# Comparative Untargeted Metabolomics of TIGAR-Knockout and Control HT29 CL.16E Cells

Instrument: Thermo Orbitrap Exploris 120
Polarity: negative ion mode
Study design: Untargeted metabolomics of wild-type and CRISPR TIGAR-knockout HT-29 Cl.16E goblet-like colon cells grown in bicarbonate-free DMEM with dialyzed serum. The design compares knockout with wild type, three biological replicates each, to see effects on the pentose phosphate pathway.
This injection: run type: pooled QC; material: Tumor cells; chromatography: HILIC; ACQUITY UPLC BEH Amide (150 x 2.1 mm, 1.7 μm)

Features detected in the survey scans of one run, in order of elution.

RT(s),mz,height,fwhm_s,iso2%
47,593.3098,1.6e5,4,-
47,595.1774,4.7e5,4,13
47,611.1511,4.0e5,4,-
47,755.3970,2.3e5,3,14
47,491.0296,1.4e5,3,97
47,442.0535,1.3e5,11,-
47,411.1033,4.9e5,4,5
47,390.1247,3.3e5,3,-
47,391.1270,1.9e5,4,-
48,427.0766,2.5e5,5,-
49,562.3184,1.6e5,2,-
49,545.2546,1.6e5,6,-
49,580.2682,6.7e5,2,-
49,665.4035,4.8e5,2,11
49,403.0489,3.0e5,8,-
49,594.2841,3.0e5,2,-
49,558.2834,1.9e5,3,-
49,881.5174,1.8e5,2,-
49,883.5335,1.5e5,3,-
49,879.5022,1.5e5,2,-
49,444.0503,1.3e5,11,-
49,740.3419,1.1e5,2,-
49,570.2837,5.6e5,2,-
49,548.2996,5.4e5,2,-
49,582.2845,3.5e5,3,9
49,550.2596,3.1e5,4,19
49,616.2610,2.5e5,2,-
49,560.3020,1.8e5,3,-
49,596.3001,1.5e5,1,-
49,859.5332,1.3e5,3,-
49,439.1096,1.3e5,1,-
50,568.2684,3.5e5,2,-
50,532.2680,2.3e5,3,-
50,403.1886,1.2e5,1,-
50,546.2835,1.2e5,2,-
50,506.2522,6.0e5,2,4
50,604.0897,2.6e5,3,-
50,637.3715,2.2e5,2,22
50,833.5174,2.2e5,3,-
50,831.5021,1.6e5,2,-
50,924.5435,1.2e5,2,-
51,520.2682,3.0e5,2,-
51,821.5897,1.9e5,2,21
51,805.4859,1.3e5,3,-
51,420.0154,4.4e5,4,-
51,435.9894,2.5e5,3,16
51,720.1004,1.8e5,7,-
51,524.2420,6.3e5,9,-
51,522.2263,4.5e5,9,-
51,548.2418,4.3e5,8,-
51,502.2575,4.1e5,10,-
51,520.1073,3.0e5,3,-
52,566.4428,4.3e5,2,7
52,487.3541,3.1e5,2,-
52,622.4094,1.2e5,2,-
53,413.2840,1.4e5,2,-
53,480.2725,1.2e5,2,-
54,980.5695,3.6e5,3,19
54,503.2598,1.6e5,8,-
55,999.1325,1.7e5,2,-
55,1001.1305,1.5e5,2,-
55,1045.2202,5.8e5,2,12
55,933.1898,4.4e5,2,19
55,997.2019,2.9e5,2,17
55,935.1196,2.0e5,2,94
55,955.1813,1.1e5,1,-
55,871.1083,2.5e5,2,80
55,531.2924,2.3e5,3,-
55,891.1661,2.0e5,2,-
55,907.2015,1.6e5,2,-
55,953.1196,1.3e5,3,68
56,763.1459,5.3e5,2,34
56,987.1527,3.8e5,2,59
56,827.1576,3.5e5,2,39
56,809.0938,3.5e5,2,-
56,807.0959,3.1e5,2,-
56,893.1586,2.4e5,2,50
56,913.1338,2.3e5,3,58
56,985.1537,2.0e5,2,-
56,779.1780,1.8e5,2,-
56,911.1348,1.7e5,2,-
56,912.1350,1.6e5,2,-
56,843.1894,1.6e5,2,-
56,707.1634,1.4e5,2,-
56,817.1583,1.3e5,2,41
56,803.1047,1.3e5,2,48
56,827.2003,1.3e5,2,-
56,966.1957,1.2e5,2,-
56,461.2091,1.2e5,3,-
56,603.1389,1.2e5,2,-
56,593.1219,6.9e5,2,34
56,743.1398,5.7e5,2,67
56,699.1338,5.5e5,2,34
56,1017.2223,4.9e5,2,44
56,528.2731,4.8e5,3,-
56,941.2048,4.4e5,2,109
56,867.1863,4.2e5,2,-
56,1015.2237,3.7e5,2,-
56,552.2731,3.7e5,3,-
56,743.0835,3.5e5,2,90
56,793.1674,2.9e5,2,82
56,643.1516,2.8e5,2,-
56,1025.1613,2.7e5,2,77
56,968.2284,2.7e5,2,85
56,615.1389,2.7e5,2,-
56,1042.2436,2.3e5,2,80
56,763.1862,2.1e5,2,-
56,551.1273,1.9e5,2,-
56,894.2054,1.8e5,2,-
56,895.2056,1.7e5,2,-
56,583.1327,1.5e5,2,-
56,896.2044,1.5e5,2,-
56,554.2891,1.4e5,4,-
56,651.1160,1.4e5,2,-
56,715.1259,1.3e5,2,-
56,967.1925,1.3e5,2,-
56,534.0931,1.3e5,2,-
56,563.1262,1.3e5,2,-
56,839.1157,1.2e5,2,-
56,623.1452,1.2e5,1,-
56,965.1949,1.2e5,2,-
56,715.1611,1.2e5,2,-
56,587.1037,1.1e5,1,-
56,460.0734,1.1e5,1,-
56,613.1270,6.2e5,2,-
56,635.1217,5.0e5,2,41
56,579.1393,4.8e5,2,-
56,699.1740,3.0e5,2,-
56,519.1200,2.9e5,2,-
56,679.0709,2.6e5,2,90
56,721.1445,2.4e5,2,37
56,539.1259,2.1e5,2,-
56,719.1492,1.9e5,2,-
56,559.1332,1.9e5,2,-
56,445.0843,1.6e5,2,-
56,499.1129,1.3e5,2,-
56,615.0586,1.3e5,2,-
57,515.1265,5.5e5,2,-
57,471.1197,4.5e5,2,-
57,571.1089,3.9e5,2,-
57,455.1070,3.4e5,2,-
57,475.1133,2.9e5,2,-
57,451.1131,2.9e5,2,-
57,635.1617,2.4e5,2,-
57,495.1199,2.2e5,2,-
57,549.1142,2.1e5,1,-
57,773.5871,1.9e5,2,-
57,573.1072,1.5e5,3,-
57,617.0563,1.3e5,1,-
57,435.1006,1.2e5,2,-
57,657.1274,1.1e5,1,-
57,461.1158,4.6e5,2,28
57,407.2952,2.8e5,2,-
57,521.0829,2.6e5,2,37
57,411.1018,2.5e5,2,-
57,571.1500,2.4e5,1,-
57,391.0941,2.2e5,2,-
57,425.3057,1.8e5,2,-
58,506.2888,4.3e5,3,-
58,526.2574,3.9e5,3,-
58,585.3274,1.5e5,2,19
58,841.4334,1.4e5,3,-
58,507.1372,1.1e5,2,-
58,569.3082,2.7e5,2,-
58,397.3069,2.0e5,2,-
58,605.3768,1.9e5,2,-
58,413.2839,1.6e5,2,-
58,411.2685,1.4e5,2,-
58,504.2736,1.2e5,2,-
58,443.2471,5.1e5,2,10
58,733.3683,1.3e5,2,42
59,478.2575,2.6e5,2,-
59,502.2295,2.2e5,2,-
59,468.2883,6.9e5,2,-
60,513.2129,2.1e5,2,-
60,611.1495,2.1e5,6,-
60,553.2489,4.8e5,2,-
60,407.0569,1.3e5,2,-
61,449.3263,1.4e5,3,-
61,541.1900,6.4e5,2,36
61,560.1902,3.4e5,2,45
61,785.4726,2.5e5,1,-
61,473.2506,1.7e5,2,-
61,707.3920,1.6e5,2,95
61,911.1762,1.5e5,3,64
61,947.1617,1.3e5,2,-
61,972.1823,1.3e5,2,97
61,575.0704,1.2e5,5,-
61,568.2093,1.2e5,2,-
61,505.2133,1.2e5,2,-
61,496.2474,1.2e5,2,-
61,499.3627,5.8e5,2,-
61,894.5034,5.4e5,1,50
61,714.4517,4.1e5,2,12
61,479.2784,3.8e5,8,15
61,417.3371,3.7e5,2,-
61,557.2892,3.5e5,2,-
61,858.5264,3.4e5,2,27
61,477.2622,3.3e5,12,-
61,700.4363,2.9e5,2,-
61,488.3202,2.8e5,2,-
61,398.1039,2.7e5,4,31
61,672.4955,2.5e5,1,-
61,432.2524,2.4e5,2,-
61,898.1640,2.0e5,2,69
61,399.3262,2.0e5,2,-
61,641.4057,1.9e5,1,-
61,572.4830,1.8e5,2,-
61,871.1447,1.8e5,2,64
61,395.2435,1.7e5,2,-
61,449.2312,1.7e5,3,-
61,417.2498,1.6e5,1,-
61,536.5046,1.5e5,2,-
61,833.5172,1.4e5,3,-
61,576.1644,1.4e5,2,-
61,570.4664,1.4e5,2,-
61,534.4890,1.3e5,2,-
61,523.2693,1.3e5,2,-
61,831.5034,1.1e5,2,-
61,396.2264,1.1e5,1,-
62,503.2810,7.5e5,1,-
62,967.5569,5.6e5,1,-
62,419.3528,5.3e5,2,-
62,457.1501,4.1e5,2,-
62,526.2809,3.6e5,1,-
62,397.2261,3.0e5,3,-
62,436.2620,2.9e5,3,32
62,497.2890,2.4e5,6,-
62,423.3474,2.0e5,2,-
62,1010.5800,1.8e5,3,-
62,567.2571,1.8e5,2,-
62,441.2514,1.7e5,3,-
62,604.4619,1.6e5,4,-
62,708.3431,1.4e5,1,-
62,739.5117,1.4e5,4,-
62,527.2418,1.3e5,3,-
62,513.3100,1.3e5,3,-
62,494.2312,1.3e5,2,-
62,451.0830,1.3e5,2,-
62,531.2706,1.2e5,3,-
62,848.5278,5.4e5,2,11
62,421.2262,5.0e5,4,-
62,485.3481,4.7e5,2,-
62,447.0898,3.8e5,2,106
62,495.2726,3.1e5,3,-
62,472.2188,3.0e5,6,-
62,425.2572,2.9e5,3,-
62,474.3048,2.7e5,2,-
62,471.3325,2.7e5,3,-
62,402.0892,2.7e5,4,-
62,824.1451,2.6e5,2,44
62,837.1570,2.3e5,3,54
62,606.3270,2.2e5,1,-
62,507.2738,1.7e5,2,-
62,713.4974,1.7e5,3,-
62,459.3840,1.6e5,2,-
62,581.0495,1.5e5,3,-
62,417.2655,1.4e5,1,-
62,415.2482,1.3e5,1,-
62,841.5832,1.3e5,1,-
63,797.1261,2.1e5,2,89
63,443.3012,1.6e5,3,-
63,501.3723,1.6e5,2,-
63,516.2452,1.4e5,2,-
63,514.7472,1.3e5,2,-
63,505.2568,1.1e5,4,-
63,902.5147,3.7e5,2,41
63,443.1709,2.3e5,2,-
63,447.3841,2.0e5,2,-
63,413.1965,1.5e5,2,-
63,750.1266,1.5e5,2,50
63,451.2808,1.1e5,1,-
63,723.3884,2.1e5,2,42
63,723.1078,1.6e5,2,84
63,453.3584,1.5e5,2,-
64,481.2574,6.2e5,2,-
64,808.3951,2.6e5,2,-
64,507.0307,2.2e5,4,30
64,597.3048,1.3e5,4,-
64,565.3498,3.4e5,3,-
64,457.3167,3.2e5,4,-
64,453.1759,1.9e5,2,-
64,802.4987,1.7e5,3,49
65,555.2730,6.3e5,2,-
65,502.2937,3.4e5,5,4
65,595.4991,1.4e5,3,30
65,502.2300,1.1e5,2,-
65,557.5054,3.2e5,2,-
66,449.1736,5.2e5,2,30
66,511.3049,1.9e5,2,-
66,460.2887,1.7e5,4,-
66,763.1389,1.2e5,5,48
66,433.2030,4.0e5,2,-
66,727.4024,3.7e5,3,12
66,473.1636,1.3e5,2,-
66,575.0704,1.4e5,3,61
66,429.2853,1.3e5,2,-
67,573.5005,1.7e5,4,-
67,433.0127,2.0e5,8,-
67,535.2472,1.8e5,2,39
67,405.0955,1.3e5,7,-
67,499.2699,1.3e5,2,-
67,515.2648,1.1e5,3,-
68,483.2731,5.2e5,2,-
68,787.3404,1.3e5,2,38
68,567.3293,1.2e5,3,-
68,572.3724,1.8e5,8,-
68,577.5315,1.1e5,4,-
68,571.4844,1.1e5,3,-
69,447.0638,5.4e5,3,25
69,481.2574,3.9e5,2,-
69,614.3829,3.1e5,8,-
69,463.1526,2.2e5,2,31
69,470.1820,2.1e5,2,-
69,501.0514,1.8e5,3,54
70,1027.5552,1.7e5,3,37
70,831.3676,1.2e5,2,50
70,689.1201,1.1e5,5,-
70,727.4015,2.3e5,2,-
70,529.2088,1.1e5,3,-
70,575.5161,1.3e5,7,-
71,431.2203,5.7e5,2,35
71,588.3673,1.8e5,8,-
71,591.5109,1.4e5,6,-
71,875.3935,1.3e5,2,55
72,599.3554,1.2e5,3,-
72,666.0019,6.0e5,16,102
72,433.3320,5.2e5,2,-
72,669.0022,2.3e5,12,-
72,429.1239,2.3e5,2,63
72,669.9966,2.0e5,17,20
72,919.4185,1.7e5,2,46
72,605.3421,1.4e5,2,-
72,777.4635,1.3e5,2,-
72,435.3588,6.8e5,2,-
72,981.5703,4.9e5,3,23
72,595.2890,3.5e5,3,-
72,769.4510,1.4e5,2,44
73,641.3186,4.1e5,2,30
73,471.3352,3.0e5,2,28
73,747.3233,1.5e5,3,49
73,657.2911,1.3e5,2,51
73,551.2418,4.7e5,2,25
73,427.0323,3.1e5,3,54
73,515.2633,2.6e5,7,-
73,625.4721,1.1e5,3,-
73,813.4770,3.8e5,2,40
73,457.2209,2.0e5,7,-
73,953.5391,1.5e5,2,-
73,429.1915,1.5e5,2,-
73,503.0302,1.4e5,5,56
75,857.5032,3.3e5,2,43
75,463.2102,1.6e5,2,-
75,749.5343,1.7e5,2,-
76,901.5294,4.3e5,2,44
76,411.1785,1.4e5,4,31
76,721.5030,1.1e5,2,-
77,519.2367,1.9e5,2,30
77,789.5305,1.8e5,2,-
77,469.2208,1.4e5,6,-
77,695.4884,3.9e5,2,40
77,629.5054,1.5e5,3,43
77,763.5142,4.9e5,2,42
77,945.5554,3.5e5,2,51
77,761.4972,2.7e5,2,-
77,693.4710,2.4e5,2,-
77,627.4881,1.3e5,4,-
78,659.4779,4.2e5,4,29
78,486.9990,2.5e5,6,47
78,551.2418,1.9e5,2,36
78,1041.6508,1.8e5,2,53
78,463.2100,1.7e5,2,30
78,423.1784,1.7e5,2,31
78,715.4912,1.4e5,15,-
78,474.2357,1.1e5,2,-
78,567.2369,1.4e5,3,-
78,805.5596,1.2e5,6,39
78,735.4821,5.4e5,2,36
79,989.5816,2.1e5,2,53
79,445.1859,1.7e5,4,-
79,707.4509,1.7e5,2,-
80,1033.6080,1.6e5,2,43
80,481.1459,1.6e5,2,-
81,574.3996,1.7e5,3,35
81,397.1584,2.2e5,9,38
81,979.4393,1.5e5,2,44
82,505.3780,5.4e5,2,-
82,450.2063,2.7e5,3,-
82,395.2910,2.1e5,2,-
82,409.3068,1.1e5,3,-
82,419.1697,1.1e5,6,-
82,429.0115,2.3e5,3,-
82,507.3748,1.9e5,1,-
82,420.2881,1.6e5,2,-
83,567.2360,7.0e5,2,41
83,461.1819,6.7e5,2,-
83,516.3091,5.2e5,2,-
83,595.2890,3.9e5,3,-
83,480.3096,3.9e5,2,-
83,663.3627,3.7e5,2,-
